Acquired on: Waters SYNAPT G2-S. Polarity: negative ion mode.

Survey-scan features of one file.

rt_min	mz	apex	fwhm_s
9.96	746.687	4.2e2	64
9.96	828.628	4.1e2	57
9.96	730.709	4.0e2	57
9.96	526.756	3.5e2	49
9.96	380.835	3.1e2	28
9.96	312.831	2.9e2	94
9.96	820.608	2.6e2	32
9.96	646.754	2.5e2	65
9.96	322.791	2.3e2	50
9.96	778.617	2.0e2	32
10.02	200.856	1.4e3	98
10.02	328.804	9.8e2	85
10.02	684.713	8.2e2	65
10.02	101.933	7.8e2	122
10.02	658.716	7.0e2	28
10.02	770.673	7.0e2	33
10.02	324.883	4.6e2	52
10.02	634.710	3.6e2	28
10.02	290.854	3.4e2	90
10.02	202.927	3.0e2	90
10.02	704.692	2.1e2	28
10.02	528.752	2.0e2	52
10.07	322.887	8.6e2	100
10.07	586.787	6.6e2	73
10.07	542.817	6.3e2	65
10.07	830.634	4.9e2	49
10.07	780.715	4.5e2	70
10.07	674.689	4.1e2	69
10.07	486.857	3.9e2	53
10.07	374.814	3.6e2	97
10.07	754.690	3.5e2	44
10.07	592.732	3.2e2	53
10.07	782.719	2.9e2	73
10.07	721.763	2.9e2	37
10.07	392.870	2.6e2	80
10.07	804.638	2.0e2	25
10.07	755.710	1.6e2	20
10.15	102.956	1.2e3	260
10.15	644.744	5.9e2	60
10.15	560.787	5.8e2	32
10.15	244.972	5.1e2	37
10.15	774.772	3.7e2	94
10.15	816.676	3.3e2	57
10.15	100.925	3.0e2	201
10.15	716.674	2.9e2	57
10.15	716.748	2.8e2	45
10.15	401.905	2.4e2	65
10.15	470.882	2.2e2	37
10.21	821.685	3.6e2	40
10.21	548.758	3.6e2	53
10.21	838.643	3.2e2	49
10.21	842.588	2.8e2	20
10.21	186.916	2.5e2	37
10.29	279.159	1.1e3	48
10.29	744.677	9.3e2	48
10.29	576.761	5.1e2	183
10.29	184.862	4.5e2	130
10.29	417.875	3.8e2	62
10.29	814.678	3.3e2	28
10.29	532.764	2.5e2	37
10.29	192.969	2.3e2	25
10.29	795.682	2.2e2	37
10.35	710.733	8.2e2	163
10.35	712.731	5.1e2	146
10.35	756.798	3.9e2	85
10.35	653.778	3.6e2	42
10.35	606.710	3.6e2	202
10.35	848.631	3.6e2	40
10.35	450.816	3.5e2	48
10.35	135.894	3.4e2	117
10.35	824.787	2.4e2	69
10.35	650.691	2.3e2	37
10.35	294.176	1.8e2	40
10.43	381.224	9.5e2	45
10.43	728.703	6.6e2	121
10.43	764.743	4.0e2	37
10.43	508.775	3.9e2	186
10.43	344.871	3.0e2	125
10.43	756.705	2.9e2	102
10.43	594.739	2.7e2	57
10.43	569.827	2.3e2	32
10.43	776.622	2.1e2	45
10.43	151.011	1.9e2	28
10.43	440.791	1.4e2	28
10.49	794.690	7.6e2	125
10.49	778.713	6.0e2	80
10.49	814.655	4.2e2	57
10.49	374.901	3.1e2	24
10.49	690.665	3.0e2	90
10.49	839.670	2.5e2	52
10.55	700.696	7.0e2	53
10.55	784.656	6.4e2	45
10.55	758.652	5.0e2	33
10.55	231.928	3.7e2	118
10.55	179.053	3.2e2	33
10.63	770.683	6.4e2	82
10.63	228.882	5.3e2	133
10.63	464.796	4.2e2	45
10.63	389.153	3.4e2	41
10.63	308.912	2.9e2	60
